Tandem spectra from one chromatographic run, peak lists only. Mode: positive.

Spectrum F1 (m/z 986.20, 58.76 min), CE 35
972.254|0.13 969.886|0.16 969.217|1.00 967.048|0.50 966.384|0.39 965.332|0.42 963.945|0.39 939.971|0.12 937.125|0.16 932.690|0.23 928.670|0.27 900.246|0.49 898.710|0.13 883.513|0.17 867.824|0.40 865.986|0.13 856.607|0.30 848.777|0.12 799.028|0.10 755.155|0.11 742.450|0.15 633.498|0.10

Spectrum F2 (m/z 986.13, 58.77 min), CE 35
968.667|0.13 967.994|0.22 965.957|1.00 965.224|0.27 942.909|0.12 938.430|0.26 932.770|0.17 932.115|0.19 930.693|0.15 908.201|0.38 902.379|0.34 900.214|0.26 898.782|0.14 891.382|0.30 867.785|0.12 776.840|0.14 633.107|0.20 589.842|0.39 567.425|0.22 547.910|0.27 528.373|0.23 425.369|0.13

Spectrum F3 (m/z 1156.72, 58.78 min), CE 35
1137.943|1.00 730.010|0.29

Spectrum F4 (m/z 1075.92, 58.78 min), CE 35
1057.435|0.23 1048.426|0.25 1009.386|1.00 990.454|0.62 979.941|0.16 768.363|0.09

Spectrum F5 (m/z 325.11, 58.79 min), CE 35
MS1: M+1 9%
307.166|0.12 288.819|0.17 271.137|0.03 269.243|0.68 268.152|1.00 212.150|0.03

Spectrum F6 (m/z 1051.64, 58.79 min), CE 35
1005.598|0.30 944.242|1.00 701.116|0.30 557.440|0.27

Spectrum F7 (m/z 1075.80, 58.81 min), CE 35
893.551|0.29 682.647|1.00 660.240|0.49 426.227|0.20

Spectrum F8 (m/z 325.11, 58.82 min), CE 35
307.194|0.09 288.892|0.16 288.290|0.03 271.160|0.03 269.182|0.66 268.178|1.00 259.026|0.04 212.118|0.04

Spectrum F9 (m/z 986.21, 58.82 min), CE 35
970.229|0.29 969.610|1.00 963.718|0.16 959.299|0.52 946.664|0.57 943.519|0.21 929.127|0.15 923.913|0.36 870.508|0.23 865.276|0.16 840.410|0.15 826.338|0.10 825.719|0.17 812.621|0.11 808.888|0.26 783.392|0.12 755.015|0.25 719.565|0.19 654.538|0.14 636.468|0.10 617.053|0.10 496.243|0.19

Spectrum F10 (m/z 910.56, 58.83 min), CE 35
882.689|0.46 855.547|0.26 826.401|0.29 737.872|0.46 729.206|1.00 591.432|0.56 396.338|0.29

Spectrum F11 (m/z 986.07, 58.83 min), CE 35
969.276|0.99 944.312|0.04 942.772|0.22 882.302|1.00 857.772|0.22 851.812|0.23 805.098|0.30 743.516|0.18 700.606|0.13 594.430|0.07 467.840|0.13

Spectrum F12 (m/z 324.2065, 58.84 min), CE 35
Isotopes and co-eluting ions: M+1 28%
268.224|1.00

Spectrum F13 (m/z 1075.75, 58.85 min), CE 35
864.623|0.33 808.705|0.43 669.563|1.00 618.319|0.76 610.627|0.77

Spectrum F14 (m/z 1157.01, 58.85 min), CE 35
1115.564|0.49 946.098|0.52 828.591|0.78 808.921|1.00 803.364|0.51

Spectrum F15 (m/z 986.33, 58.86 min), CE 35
970.010|0.60 968.324|0.17 967.437|1.00 966.115|0.84 939.035|0.34 936.292|0.35 895.063|0.12 868.377|0.43 866.338|0.11 862.757|0.08 853.523|0.36 825.642|0.21 806.003|0.13 785.951|0.33 774.909|0.35 761.319|0.21 754.639|0.27 742.214|0.09 737.652|0.11 730.983|0.14 686.382|0.14 604.439|0.43

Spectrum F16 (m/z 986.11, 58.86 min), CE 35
983.751|0.13 967.963|0.79 966.601|0.84 965.276|1.00 958.963|0.81 954.038|0.11 950.112|0.30 946.325|0.21 941.526|0.52 900.126|0.60 879.053|0.45 876.004|0.11 867.708|0.53 866.420|0.17 826.072|0.37 771.441|0.26 755.588|0.33 743.111|0.12 725.506|0.34 610.838|0.10 507.440|0.18 495.445|0.19

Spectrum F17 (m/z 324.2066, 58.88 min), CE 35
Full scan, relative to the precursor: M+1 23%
268.155|1.00

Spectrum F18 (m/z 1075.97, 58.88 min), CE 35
1056.708|0.17 1054.885|0.55 1037.721|0.26 979.388|0.15 921.818|0.25 917.533|1.00 897.558|0.69 857.182|0.52 758.709|0.12 744.686|0.65 735.451|0.21 730.662|0.14 707.431|0.23 686.663|0.29 547.998|0.80

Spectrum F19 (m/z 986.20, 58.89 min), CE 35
971.681|0.10 965.773|0.47 963.118|1.00 959.319|0.75 957.698|0.22 955.738|0.15 951.070|0.18 946.466|0.54 936.376|0.34 900.318|0.42 877.058|0.12 869.662|0.13 868.184|0.16 864.495|0.16 826.163|0.22 823.419|0.11 790.589|0.10 742.563|0.58 682.872|0.25 625.725|0.10 585.350|0.24 512.589|0.12

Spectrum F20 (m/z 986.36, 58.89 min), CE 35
969.700|0.65 964.546|0.62 960.989|0.12 958.352|0.23 948.713|0.62 942.631|1.00 921.660|0.07 899.567|0.24 898.720|0.16 892.315|0.30 868.390|0.31 812.315|0.11 787.531|0.15 771.844|0.11 743.219|0.19 742.543|0.10 719.543|0.18 686.185|0.10 626.319|0.28 548.922|0.18 518.379|0.08 397.929|0.09

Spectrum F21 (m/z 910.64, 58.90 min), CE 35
893.806|0.06 868.253|0.73 865.699|0.06 825.850|0.13 801.972|0.28 760.372|1.00 754.629|0.12 673.076|0.43 567.777|0.26

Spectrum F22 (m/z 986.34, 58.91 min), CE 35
970.170|0.24 968.905|0.90 965.535|1.00 829.765|0.49 825.738|0.51 792.030|0.36 744.755|0.12 742.733|0.27 682.771|0.55 625.727|0.09 574.945|0.10

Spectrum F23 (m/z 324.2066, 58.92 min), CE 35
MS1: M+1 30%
268.111|1.00 211.980|0.04

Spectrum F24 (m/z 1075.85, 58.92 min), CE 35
1044.904|0.19 742.399|0.47 725.012|1.00 648.398|0.31 435.511|0.34

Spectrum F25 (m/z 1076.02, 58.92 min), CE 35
1059.476|0.34 1058.032|0.13 1052.194|0.18 1040.144|1.00 1036.953|0.09 1034.867|0.24 1028.579|0.21 979.518|0.49 977.979|0.33 937.292|0.58 923.049|0.11 897.617|0.58 857.555|0.35 804.640|0.09 792.026|0.73 744.801|0.12 742.566|0.12 711.235|0.08 710.046|0.10 683.224|0.62 655.749|0.23 299.353|0.12

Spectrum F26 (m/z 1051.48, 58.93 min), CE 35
654.484|1.00 486.111|0.17

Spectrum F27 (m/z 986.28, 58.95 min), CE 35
977.375|0.02 969.998|1.00 959.508|0.18 957.739|0.11 942.825|0.52 938.423|0.08 937.766|0.07 922.539|0.15 909.872|0.05 893.390|0.52 869.663|0.05 825.492|0.29 786.079|0.07 779.659|0.47 731.362|0.04 679.212|0.29 647.320|0.38 589.915|0.12 576.721|0.51

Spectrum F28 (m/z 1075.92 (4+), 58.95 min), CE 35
1996.574|0.45 1994.374|0.15 1989.454|0.11 1983.960|0.07 1981.621|0.08 1979.877|0.26 1970.235|1.00 1966.661|0.10 1963.700|0.28 1947.549|0.08 1945.618|0.08 1943.914|0.08 1941.590|0.10 1940.109|0.51 1922.443|0.11 1918.702|0.13 1886.976|0.10 1885.812|0.13 1855.506|0.50 1844.003|0.08 1805.165|0.23 1784.038|0.26

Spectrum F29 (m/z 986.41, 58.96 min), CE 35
971.543|0.28 968.711|0.20 967.775|1.00 965.622|0.55 964.959|0.25 960.423|0.58 957.794|0.22 943.819|0.34 933.234|0.31 932.626|0.32 929.544|0.17 906.115|0.20 900.693|0.56 898.514|0.28 869.937|0.50 868.021|0.54 826.133|0.19 795.637|0.17 786.506|0.26 782.916|0.18 743.593|0.18 742.454|0.18

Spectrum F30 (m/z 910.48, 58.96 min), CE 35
880.932|1.00 709.338|0.10 264.894|0.27

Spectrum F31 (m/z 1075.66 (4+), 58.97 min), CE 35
1996.472|0.37 1994.666|0.84 1993.787|1.00 1991.508|0.10 1990.291|0.19 1989.308|0.52 1987.379|0.14 1975.544|0.24 1972.194|0.52 1966.172|0.82 1963.244|0.11 1962.193|0.10 1958.568|0.51 1956.057|0.17 1943.598|0.10 1929.607|0.25 1926.588|0.09 1914.689|0.12 1905.526|0.85 1896.944|0.24 1895.059|0.29 1784.107|0.42

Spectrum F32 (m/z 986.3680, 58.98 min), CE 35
970.474|0.03 965.714|1.00 960.789|0.03 958.339|0.10 929.057|0.04 918.229|0.17 884.235|0.13 841.587|0.08 825.984|0.04 788.477|0.02 755.474|0.02 729.634|0.07 716.777|0.04 653.851|0.05 518.374|0.05

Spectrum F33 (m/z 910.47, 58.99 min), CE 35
893.274|1.00 868.784|0.04 837.893|0.07 754.415|0.46 740.556|0.81 664.021|0.05 626.404|0.14

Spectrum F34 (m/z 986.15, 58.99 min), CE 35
971.261|0.41 970.346|0.13 969.692|0.37 965.568|1.00 964.363|0.43 963.479|0.34 952.424|0.36 919.591|0.18 856.693|0.11 856.001|0.72 804.948|0.18 766.379|0.11 754.530|0.38 745.525|0.12 743.598|0.10 731.169|0.20 682.856|0.29 615.980|0.15 589.833|0.19 576.749|0.32 562.145|0.21 386.213|0.13

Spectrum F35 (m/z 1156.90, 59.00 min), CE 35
1138.299|0.29 1137.539|0.28 1126.698|0.17 1120.952|0.21 1106.037|0.97 1098.111|0.04 1074.345|1.00 1052.677|0.36 1031.957|0.11 1029.937|0.48 889.017|0.09 728.192|0.08 633.084|0.31

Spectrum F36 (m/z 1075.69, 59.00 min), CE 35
1075.699|0.82 1068.653|0.24 1015.818|0.71 1013.774|1.00 962.655|0.25 894.308|0.22 842.773|0.24 604.895|0.23

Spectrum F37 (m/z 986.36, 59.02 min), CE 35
970.948|0.09 969.602|1.00 966.064|0.10 964.623|0.19 960.400|0.09 959.248|0.08 957.318|0.10 900.281|0.12 897.556|0.07 895.261|0.20 885.676|0.13 863.214|0.12 859.252|0.10 855.995|0.07 808.528|0.12 792.044|0.12 787.828|0.07 732.141|0.08 728.390|0.12 726.095|0.07 625.297|0.10 576.510|0.17

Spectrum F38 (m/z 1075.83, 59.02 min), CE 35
1059.389|0.28 1048.136|0.66 1035.898|1.00 956.715|0.12 921.701|0.31

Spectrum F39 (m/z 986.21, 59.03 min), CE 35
968.834|0.30 967.982|0.25 966.212|0.35 965.067|0.39 963.284|0.25 941.369|0.34 929.380|0.40 917.198|1.00 897.011|0.49 882.415|0.40 868.122|0.51 864.616|0.35 838.291|0.28 825.549|0.31 822.866|0.24 792.252|0.24 760.035|0.27 749.318|0.68 705.944|0.27 654.224|0.30 604.336|0.40 326.323|0.26

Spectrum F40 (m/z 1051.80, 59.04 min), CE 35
1042.348|0.06 1031.891|1.00 868.534|0.16 784.453|0.12 719.793|0.07 526.961|0.10

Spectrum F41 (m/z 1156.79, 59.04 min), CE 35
1134.057|0.83 1095.421|0.56 852.480|0.92 585.573|1.00

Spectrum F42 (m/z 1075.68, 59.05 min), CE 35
1043.257|0.59 1040.622|0.96 1020.629|0.57 864.830|1.00 836.809|0.88 782.521|0.59 662.997|0.20 591.076|0.33 557.275|0.41 535.459|0.51

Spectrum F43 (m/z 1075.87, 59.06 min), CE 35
1060.130|0.11 1037.029|1.00 977.785|0.18 900.866|0.02 899.893|0.09 824.726|0.12 750.614|0.27 633.119|0.05

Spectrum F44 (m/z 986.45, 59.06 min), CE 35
980.535|0.10 969.416|0.70 968.441|0.18 954.521|0.14 943.046|0.22 942.063|0.09 941.432|1.00 938.195|0.13 936.007|0.30 892.209|0.22 870.456|0.25 866.208|0.16 846.533|0.22 825.693|0.20 786.584|0.15 785.782|0.09 731.706|0.10 640.879|0.14 580.182|0.11 576.500|0.11 527.758|0.09 510.967|0.12

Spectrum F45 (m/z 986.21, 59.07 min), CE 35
969.737|0.28 966.871|0.63 965.416|0.97 964.289|0.64 961.524|0.10 957.948|0.77 946.456|0.31 941.174|1.00 918.101|0.15 906.661|0.17 881.713|0.18 870.288|0.20 868.087|0.57 867.028|0.13 825.596|0.42 776.809|0.18 775.636|0.34 766.978|0.17 721.480|0.17 624.471|0.13 576.883|0.11 496.117|0.33

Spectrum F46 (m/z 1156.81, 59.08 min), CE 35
1139.228|0.14 1138.535|0.11 1092.154|0.10 1090.804|1.00 1071.020|0.25 1069.457|0.44 988.813|0.63 980.085|0.24 917.579|0.15 742.517|0.11 649.376|0.10

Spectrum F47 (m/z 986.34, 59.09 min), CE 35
984.364|0.14 969.320|1.00 968.653|0.05 966.337|0.12 962.712|0.08 957.737|0.07 952.348|0.04 950.475|0.05 922.429|0.07 885.293|0.43 876.109|0.15 848.483|0.08 791.766|0.10 743.595|0.19 742.775|0.05 737.157|0.22 690.020|0.04 682.912|0.20 625.638|0.05 605.634|0.05 589.328|0.17 497.299|0.04

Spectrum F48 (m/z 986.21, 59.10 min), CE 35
957.071|0.89 938.654|0.75 728.656|0.52 712.877|0.76 708.271|0.79 617.354|0.39 616.036|0.41 576.371|1.00 496.296|0.26 267.280|0.17

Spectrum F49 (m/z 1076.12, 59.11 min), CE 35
1069.615|0.65 1056.085|0.29 1055.356|0.42 1034.950|0.13 848.818|1.00 820.128|0.69 786.604|0.97 742.997|0.19 731.741|0.52

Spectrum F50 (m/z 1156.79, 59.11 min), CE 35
1126.280|0.28 1121.814|0.06 1056.042|0.58 956.186|1.00 901.406|0.09 474.414|0.30

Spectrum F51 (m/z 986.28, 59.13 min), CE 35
969.874|0.10 966.332|1.00 965.403|0.26 959.381|0.74 958.213|0.17 957.401|0.53 949.282|0.09 933.421|0.10 918.437|0.18 863.605|0.14 827.936|0.17 804.962|0.22 787.397|0.29 782.567|0.12 761.819|0.29 742.566|0.45 731.826|0.21 725.491|0.18 577.271|0.14 527.517|0.22 513.313|0.10 410.215|0.12

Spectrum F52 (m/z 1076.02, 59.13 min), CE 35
1047.874|0.22 1016.809|0.71 983.414|0.30 970.129|1.00 925.434|0.25 899.747|0.37 863.976|0.19 802.849|0.21 786.379|0.32 774.416|0.28 770.430|0.15 767.408|0.14 755.166|0.57 730.975|0.26 730.334|0.12 725.634|0.35 712.822|0.20 683.027|0.85 668.579|0.16 633.603|0.35 580.717|0.14 573.586|0.38

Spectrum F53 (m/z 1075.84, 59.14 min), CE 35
1067.307|0.65 1037.284|0.97 1024.699|0.25 999.146|0.13 991.594|1.00 985.173|0.14 899.945|0.41 796.341|0.20 791.947|0.64 781.398|0.06 742.953|0.26 731.801|0.20 673.692|0.11 624.619|0.16 610.842|0.55 577.080|0.08

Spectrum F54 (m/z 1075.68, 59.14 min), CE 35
951.274|0.22 880.963|1.00 845.378|0.60 742.478|0.84 642.435|0.16 552.717|0.41

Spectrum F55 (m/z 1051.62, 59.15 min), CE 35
1028.064|0.59 1023.438|0.09 952.146|0.21 924.616|1.00 737.559|0.83 364.223|0.22

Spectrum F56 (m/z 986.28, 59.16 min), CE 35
969.568|1.00 960.902|0.13 949.174|0.17 947.518|0.11 943.033|0.18 942.065|0.05 941.444|0.29 937.888|0.23 917.926|0.21 916.286|0.06 912.766|0.30 900.205|0.10 897.555|0.06 864.921|0.13 829.599|0.08 821.750|0.09 770.673|0.05 754.037|0.22 748.181|0.14 742.505|0.08 739.836|0.07 547.940|0.05

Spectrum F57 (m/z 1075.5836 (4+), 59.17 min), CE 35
1997.442|0.15 1996.397|0.13 1993.762|0.10 1992.623|0.23 1986.975|0.09 1985.977|1.00 1983.929|0.34 1977.666|0.62 1974.478|0.16 1971.342|0.10 1969.187|0.51 1960.971|0.56 1959.318|0.12 1957.738|0.41 1955.998|0.11 1951.142|0.45 1949.090|0.10 1933.505|0.11 1932.185|0.09 1912.953|0.16 1889.515|0.09 1888.249|0.09

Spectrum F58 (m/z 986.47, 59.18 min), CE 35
964.252|0.56 949.731|0.26 942.402|0.73 937.235|1.00 900.009|0.13 898.615|0.53 888.552|0.08 882.226|0.10 870.459|0.11 788.552|0.40 787.541|0.33 766.042|0.24 742.462|0.13 718.495|0.08 688.341|0.14 638.481|0.35 625.484|0.13 577.184|0.22 576.555|0.07 571.184|0.23 553.943|0.51 548.435|0.10

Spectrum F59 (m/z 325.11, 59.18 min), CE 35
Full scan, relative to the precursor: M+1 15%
316.241|0.03 307.151|0.15 290.314|0.05 288.798|0.21 279.122|0.03 269.217|0.73 268.119|1.00 258.725|0.03 163.048|0.03

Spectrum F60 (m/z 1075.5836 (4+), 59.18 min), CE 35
1999.174|0.57 1998.508|0.46 1990.345|0.19 1983.709|0.06 1979.725|0.09 1978.934|0.42 1971.308|0.08 1964.557|0.19 1951.453|0.20 1943.915|0.06 1937.029|0.21 1929.058|0.05 1924.656|0.13 1922.029|1.00 1834.878|0.08 1737.729|0.05 1200.937|0.05 1179.180|0.05 1167.418|0.05 1093.772|0.06 1056.940|0.07 1054.657|0.05

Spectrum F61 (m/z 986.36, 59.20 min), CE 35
966.092|0.33 953.380|0.51 941.458|0.95 935.858|0.25 930.429|1.00 926.734|0.31 921.715|0.09 895.656|0.10 867.378|0.27 864.334|0.19 857.574|0.09 825.897|0.42 744.440|0.10 742.608|0.10 737.142|0.25 725.888|0.09 713.542|0.29 654.232|0.43 624.286|0.11 549.058|0.21 539.482|0.10 490.439|0.14

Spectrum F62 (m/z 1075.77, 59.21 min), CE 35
1021.511|0.31 1003.211|0.94 962.183|0.23 942.365|0.72 925.935|1.00 727.419|0.34 709.477|0.42

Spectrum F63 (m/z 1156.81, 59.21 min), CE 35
1104.295|0.46 1095.948|0.69 991.519|0.87 946.471|0.77 894.267|1.00 769.701|0.39 713.448|0.26 686.331|0.41 364.040|0.44

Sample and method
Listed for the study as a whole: food metagenome, blank sample
Instrument: LTQ-FT (Thermo Fisher Scientific)
Run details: organism: food metagenome; food: Liquid milk
Title: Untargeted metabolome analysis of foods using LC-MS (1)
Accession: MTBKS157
